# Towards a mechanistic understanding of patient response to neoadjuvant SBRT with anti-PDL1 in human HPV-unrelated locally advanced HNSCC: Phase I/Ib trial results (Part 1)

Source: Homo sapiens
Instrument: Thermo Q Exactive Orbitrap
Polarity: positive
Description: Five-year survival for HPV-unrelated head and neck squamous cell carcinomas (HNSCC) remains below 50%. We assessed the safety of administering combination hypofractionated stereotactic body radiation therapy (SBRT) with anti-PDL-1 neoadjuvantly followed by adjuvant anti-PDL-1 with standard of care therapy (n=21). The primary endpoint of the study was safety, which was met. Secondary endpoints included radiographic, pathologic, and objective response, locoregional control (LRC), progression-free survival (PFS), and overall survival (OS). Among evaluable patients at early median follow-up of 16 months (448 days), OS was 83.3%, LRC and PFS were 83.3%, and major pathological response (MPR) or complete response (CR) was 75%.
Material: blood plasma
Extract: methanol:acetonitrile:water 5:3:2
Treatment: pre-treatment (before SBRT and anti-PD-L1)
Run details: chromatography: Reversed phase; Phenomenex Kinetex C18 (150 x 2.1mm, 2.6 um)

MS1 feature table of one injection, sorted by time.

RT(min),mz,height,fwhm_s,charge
1.63,363.035,6.8e4,18,-
1.63,85.040,3.6e4,59,-
1.63,297.020,3.6e4,7,-
1.63,109.076,3.0e4,9,-
1.63,107.071,2.7e4,3,-
1.63,129.091,2.4e4,3,-
1.64,295.925,8.8e4,2,-
1.64,290.310,8.7e4,2,-
1.64,523.093,7.2e4,9,-
1.64,391.108,6.6e4,3,-
1.64,85.066,4.6e4,63,-
1.64,197.117,3.1e4,4,-
1.64,165.091,3.1e4,4,-
1.64,359.028,3.1e4,7,-
1.64,222.112,3.1e4,9,-
1.64,613.164,2.8e4,6,-
1.64,698.167,2.5e4,2,-
1.64,125.043,2.5e4,5,-
1.64,580.094,1.9e5,11,-
1.64,814.178,6.4e4,9,-
1.64,183.138,4.8e4,63,-
1.64,594.158,3.5e4,37,-
1.64,333.051,3.0e4,6,-
1.64,172.956,3.0e4,2,-
1.64,179.107,2.9e4,7,-
1.64,280.175,2.9e4,3,-
1.64,221.117,2.9e4,5,-
1.64,237.221,2.6e4,6,-
1.64,330.033,2.5e4,3,-
1.65,302.020,1.6e5,15,-
1.65,355.025,8.6e4,13,-
1.65,127.075,6.3e4,4,-
1.65,121.040,6.0e4,4,-
1.65,393.001,4.4e4,7,-
1.65,167.081,4.4e4,16,-
1.65,147.065,3.9e4,5,-
1.65,162.112,3.3e4,4,-
1.65,264.090,3.1e4,5,-
1.65,159.065,2.9e4,6,-
1.65,253.216,2.8e4,3,-
1.65,611.185,2.8e4,2,-
1.65,89.072,2.5e4,2,-
1.65,640.104,3.6e4,4,-
1.65,133.105,2.7e4,4,-
1.66,87.056,2.5e4,3,-
1.66,756.172,4.5e4,8,-
1.66,175.533,3.0e4,2,-
1.66,153.054,2.4e4,2,-
1.67,194.117,2.8e5,2,-
1.67,582.206,2.1e5,8,-
1.67,344.014,2.0e5,20,-
1.67,434.169,1.8e5,7,1
1.67,508.188,1.8e5,8,-
1.67,233.077,1.3e5,8,-
1.67,639.103,1.3e5,9,-
1.67,299.061,1.2e5,68,-
1.67,349.018,1.2e5,13,-
1.67,390.111,1.0e5,58,-
1.67,354.040,8.6e4,11,-
1.67,299.079,6.7e4,65,-
1.67,584.205,6.6e4,8,-
1.67,213.185,6.1e4,63,-
1.67,157.122,6.1e4,53,-
1.67,581.097,5.7e4,8,-
1.67,557.173,5.6e4,24,-
1.67,658.223,4.6e4,8,-
1.67,338.017,3.5e4,4,-
1.67,225.185,3.4e4,2,-
1.67,210.112,3.2e4,3,-
1.68,369.024,9.0e4,8,-
1.68,227.200,6.7e4,64,-
1.68,872.182,4.5e4,8,-
1.68,168.055,3.9e4,3,-
1.68,286.008,3.8e4,8,-
1.68,249.108,3.4e4,10,-
1.69,285.040,4.3e4,18,-
1.69,89.507,4.1e4,7,-
1.69,184.097,3.7e4,60,-
1.69,408.149,1.8e5,2,-
1.69,175.031,1.7e5,11,-
1.69,337.062,1.4e5,14,-
1.69,236.149,8.2e4,18,-
1.69,264.180,6.8e4,13,-
1.69,120.085,6.4e4,5,-
1.69,141.066,6.2e4,9,-
1.69,122.097,5.3e4,3,-
1.69,332.048,4.6e4,6,-
1.69,129.102,4.5e4,3,-
1.69,208.133,4.5e4,2,-
1.69,227.022,3.2e4,4,-
1.70,337.014,2.1e5,10,-
1.70,304.175,1.9e5,49,-
1.70,480.157,1.8e5,58,-
1.70,232.154,1.7e5,2,-
1.70,191.102,1.6e5,13,-
1.70,158.037,1.3e5,6,-
1.70,583.207,1.2e5,8,-
1.70,465.127,1.1e5,11,-
1.70,293.232,9.5e4,9,-
1.70,167.998,8.5e4,9,-
1.70,271.227,7.0e4,66,-
1.70,153.091,6.9e4,66,-
1.70,196.154,5.1e4,20,-
1.70,94.547,4.5e4,3,-
1.70,211.169,4.1e4,61,-
1.70,636.103,3.6e4,5,-
1.70,135.117,3.5e4,8,-
1.70,132.068,3.4e4,6,-
1.70,88.113,3.1e4,2,-
1.70,182.058,3.0e4,7,-
1.70,107.086,2.9e4,6,-
1.70,166.086,2.1e5,4,-
1.70,312.074,1.3e5,2,-
1.70,247.129,1.2e5,2,-
1.70,240.180,1.0e5,3,-
1.70,509.188,8.7e4,8,-
1.70,120.081,8.3e4,5,-
1.70,140.070,8.1e4,5,-
1.70,295.049,6.3e4,1,-
1.70,130.069,6.2e4,4,-
1.70,192.138,6.0e4,1,-
1.70,660.081,5.8e4,9,-
1.70,657.226,5.7e4,8,-
1.70,171.138,5.5e4,62,-
1.70,174.012,5.0e4,10,-
1.70,877.276,5.0e4,3,-
1.70,539.146,4.0e4,55,-
1.70,269.107,3.6e4,3,-
1.71,146.117,1.1e5,3,-
1.71,100.113,8.7e4,5,-
1.71,94.546,7.2e4,6,-
1.71,217.105,4.5e4,2,-
1.72,126.091,1.3e5,2,-
1.72,391.284,4.8e4,57,-
1.72,161.064,2.2e5,10,-
1.72,237.096,1.8e5,13,-
1.72,301.140,1.8e5,2,-
1.72,219.123,1.7e5,57,-
1.72,256.175,1.7e5,1,-
1.72,295.930,1.4e5,4,-
1.72,206.094,1.4e5,1,-
1.72,290.304,1.4e5,3,-
1.72,227.079,1.4e5,1,-
1.72,170.060,1.2e5,1,-
1.72,143.073,1.1e5,1,-
1.72,276.180,1.0e5,1,-
1.72,150.128,7.8e4,3,-
1.72,95.061,6.9e4,5,-
1.72,373.016,6.6e4,8,-
1.72,447.117,6.4e4,10,-
1.72,607.170,5.8e4,9,-
1.72,224.067,5.3e4,63,-
1.72,180.065,5.1e4,56,-
1.72,629.151,5.0e4,11,-
1.72,145.061,4.2e4,11,-
1.72,111.541,3.9e4,53,-
1.72,335.019,3.7e4,6,-
1.73,450.212,2.0e5,1,-
1.73,630.192,1.8e5,30,-
1.73,111.044,1.7e5,2,-
1.73,130.065,1.5e5,2,-
1.73,550.099,1.5e5,2,-
1.73,685.886,1.1e5,1,-
1.73,236.090,1.0e5,13,-
1.73,656.225,1.0e5,8,-
1.73,527.183,9.4e4,10,-
1.73,121.065,7.7e4,1,-
1.73,203.081,7.2e4,2,-
1.73,269.211,5.7e4,49,-
1.73,168.123,4.4e4,52,-
1.73,174.128,4.0e4,3,-
1.73,372.101,2.8e5,68,-
1.73,121.029,2.4e5,2,-
1.73,167.070,2.3e5,2,-
1.73,178.134,1.5e5,2,-
1.73,328.232,1.1e5,1,-
1.73,109.065,1.0e5,2,-
1.73,244.154,9.2e4,1,-
1.73,292.960,8.8e4,7,-
1.73,179.070,7.7e4,4,-
1.73,510.186,6.7e4,8,-
1.73,141.055,6.7e4,3,-
1.73,109.522,6.6e4,5,-
1.73,332.206,6.5e4,8,-
1.73,127.075,6.3e4,2,-
1.73,97.040,5.5e4,63,-
1.73,124.059,3.4e4,3,-
1.73,136.112,3.2e4,2,-
1.74,158.117,2.4e5,2,-
1.74,373.097,1.7e5,68,1
1.74,297.154,9.8e4,1,-
1.74,446.120,9.7e4,7,-
1.74,103.051,9.7e4,66,-
1.74,112.112,7.7e4,1,-
1.74,481.157,7.1e4,12,-
1.74,287.149,6.4e4,14,-
1.74,203.091,5.9e4,2,-
1.74,470.180,5.7e4,9,-
1.74,704.211,5.5e4,43,-
1.74,609.145,5.4e4,6,-
1.74,667.175,4.0e4,5,-
1.74,327.201,2.4e5,2,-
1.74,246.097,2.1e5,2,-
1.74,183.065,1.9e5,2,-
1.74,190.071,1.5e5,8,-
1.74,195.088,1.3e5,66,-
1.74,129.055,1.3e5,28,-
1.74,251.052,1.0e5,1,-
1.74,89.060,8.3e4,65,-
1.74,145.097,7.5e4,8,-
1.74,351.012,5.5e4,8,-
1.74,158.096,4.8e4,2,-
1.74,133.086,4.7e4,2,-
1.75,268.103,2.7e5,23,-
1.75,143.081,2.2e5,9,-
1.75,585.187,2.1e5,7,1
1.75,165.031,2.0e5,67,-
1.75,192.105,1.9e5,1,-
1.75,202.107,1.8e5,2,-
1.75,124.087,1.1e5,10,-
1.75,135.102,1.1e5,2,-
1.75,72.045,1.1e5,23,-
1.75,139.039,1.0e5,3,-
1.75,175.079,9.5e4,1,-
1.75,154.086,8.7e4,55,-
1.75,128.107,8.2e4,3,-
1.75,370.023,7.7e4,9,-
1.75,167.107,7.6e4,3,-
1.75,143.107,7.6e4,3,-
1.75,332.056,6.4e4,3,-
1.75,116.053,5.9e4,8,-
1.75,75.101,5.5e4,9,-
1.75,147.076,2.3e5,13,-
1.75,355.070,2.1e5,26,1
1.75,290.308,1.6e5,2,-
1.75,295.927,1.6e5,2,-
1.75,166.026,1.5e5,10,-
1.75,263.139,1.3e5,1,-
1.75,930.189,1.2e5,9,-
1.75,127.050,8.7e4,12,-
1.75,175.071,8.4e4,8,-
1.75,187.096,8.0e4,66,-
1.75,146.045,7.6e4,8,-
1.75,82.066,7.4e4,5,-
1.76,181.061,2.4e5,1,-
1.76,446.259,2.4e5,1,-
1.76,130.159,2.3e5,2,-
1.76,338.141,2.2e5,2,-
1.76,415.253,1.8e5,1,-
1.76,342.014,1.7e5,14,-
1.76,371.227,1.6e5,2,-
1.76,203.066,1.5e5,11,-
1.76,80.050,1.4e5,5,-
1.76,223.988,1.4e5,4,-
1.76,378.041,1.3e5,5,-
1.76,159.083,1.2e5,2,-
1.76,190.050,1.1e5,2,-
1.76,164.067,8.5e4,2,-
1.76,118.032,7.9e4,3,-
1.76,73.533,5.2e4,8,-
1.77,114.128,1.2e5,1,-
1.77,144.982,6.3e4,3,-
1.77,375.128,2.2e5,2,-
1.77,125.060,1.7e5,2,-
1.78,737.394,2.8e5,2,3
1.78,664.058,2.8e5,2,-
1.78,829.568,2.4e5,2,-
1.78,829.947,2.1e5,2,-
1.78,340.259,1.7e5,1,-
1.78,258.185,1.7e5,2,-
1.78,163.075,1.6e5,1,-
1.78,397.110,1.1e5,1,-
1.78,721.282,1.4e5,1,-
1.79,260.185,1.9e5,1,-
1.80,144.065,2.8e5,8,-
1.80,366.139,2.0e5,2,-
1.81,292.102,2.1e5,4,-
1.81,121.029,1.8e5,5,-
1.81,826.808,1.6e5,4,-
1.81,851.985,2.1e5,2,-
1.83,147.076,2.0e5,7,-
1.83,81.521,1.9e5,4,-
1.83,123.041,1.8e5,7,-
1.83,102.092,1.6e5,9,-
1.83,181.086,2.8e5,2,-
1.83,172.133,2.2e5,2,-
1.83,279.159,2.2e5,8,-
1.83,135.080,2.0e5,2,-
1.83,217.082,2.0e5,4,-
1.83,219.123,2.0e5,7,-
1.83,389.111,1.9e5,7,-
1.83,88.040,1.6e5,5,-
1.83,109.102,1.6e5,6,-
1.83,273.023,1.5e5,2,-
1.84,143.034,1.7e5,8,-
1.84,344.014,1.7e5,7,-
1.84,97.992,9.5e4,5,-
1.84,275.020,8.3e4,2,-
1.84,72.082,1.8e5,8,-
1.84,227.154,1.6e5,3,-
1.85,271.165,2.5e5,3,-
1.85,88.076,2.0e5,7,-
1.85,302.019,1.4e5,6,-
1.85,75.056,1.2e5,7,-
1.85,208.039,8.2e4,6,-
1.85,251.185,1.5e5,3,-
1.85,112.018,9.2e4,8,-
1.85,332.243,9.0e4,2,-
1.85,99.045,7.0e4,5,-
1.86,111.021,1.9e5,10,-
1.86,90.092,1.0e5,6,-
1.86,111.056,8.0e4,6,-
1.86,156.991,7.4e4,8,-
1.86,175.071,6.7e4,2,-
1.86,174.149,6.4e4,5,-
1.86,96.045,6.3e4,3,-
1.86,115.074,5.8e4,5,-
1.86,165.091,1.3e5,4,-
1.86,195.088,1.2e5,7,-
1.86,95.044,1.2e5,5,-
1.86,378.240,1.1e5,4,-
1.86,300.217,1.0e5,3,-
1.86,135.117,1.0e5,7,-
1.86,81.071,1.0e5,3,-
1.86,329.030,1.0e5,4,-
1.86,99.056,8.1e4,6,-
1.86,141.091,7.7e4,4,-
1.86,211.133,6.2e4,2,-
1.86,348.014,5.9e4,3,-
1.86,159.084,5.4e4,7,-
1.86,114.063,4.5e4,7,-
1.87,167.041,2.3e5,3,-
1.87,342.014,2.0e5,7,-
1.87,116.107,1.6e5,6,-
1.87,556.173,1.6e5,7,-
1.87,83.486,1.5e5,6,-
1.87,165.031,1.4e5,6,-
1.87,110.020,1.2e5,5,-
1.87,128.107,1.2e5,5,-
1.87,264.180,1.2e5,5,-
1.87,560.306,1.1e5,3,-
1.87,151.035,1.1e5,4,-
1.87,198.149,9.9e4,2,-
1.87,144.102,9.9e4,6,-
1.87,519.138,9.3e4,10,-
1.87,186.221,8.9e4,3,-
1.87,145.122,8.5e4,2,-
1.87,236.149,7.6e4,7,-
1.87,160.080,7.5e4,4,-
1.87,183.102,7.4e4,4,-
1.87,117.066,7.0e4,6,-
1.87,264.090,6.9e4,6,-
1.87,227.164,6.7e4,4,-
1.87,281.051,5.9e4,4,-
1.87,125.082,5.6e4,7,-
1.87,169.086,5.6e4,5,-
1.87,88.113,5.1e4,7,-
1.87,158.081,5.1e4,3,-
1.87,190.071,2.7e5,7,-
1.87,151.096,2.6e5,8,-
1.87,75.101,2.2e5,8,-
1.87,83.040,1.6e5,4,-
1.87,508.188,1.5e5,6,-
1.87,69.046,1.5e5,7,-
1.87,199.169,1.4e5,4,-
1.87,480.156,1.4e5,7,-
1.87,332.206,1.2e5,6,-
1.87,83.082,1.1e5,2,-
1.87,169.122,9.2e4,5,-
1.87,302.232,8.9e4,3,-
1.87,195.993,7.6e4,6,-
1.87,229.143,7.5e4,3,-
1.87,233.077,7.2e4,5,-
1.87,195.138,6.7e4,4,-
1.87,166.026,6.5e4,5,-
1.87,251.031,6.4e4,2,-
1.87,610.183,6.2e4,5,-
1.87,334.186,5.6e4,2,-
1.87,214.122,5.4e4,4,-
1.87,194.081,5.3e4,3,-
1.88,464.131,1.3e5,7,-
1.88,103.051,1.1e5,8,-
1.88,454.292,9.8e4,4,-
1.89,478.292,8.9e4,5,-
1.89,299.061,6.8e4,6,-
1.89,582.206,2.6e5,6,-
1.89,146.060,2.2e5,5,-
1.89,555.176,2.1e5,7,-
1.89,629.195,2.1e5,7,1
1.89,355.069,1.9e5,7,-
1.89,373.097,1.5e5,8,-
1.89,127.112,1.2e5,6,-
1.89,309.227,1.2e5,3,-
1.89,130.065,1.2e5,4,-
1.89,283.263,1.0e5,9,-
1.89,125.071,9.0e4,6,-
1.89,269.211,8.8e4,5,-
1.89,94.546,8.7e4,6,-
1.89,584.205,8.3e4,5,-
1.89,130.159,8.2e4,6,-
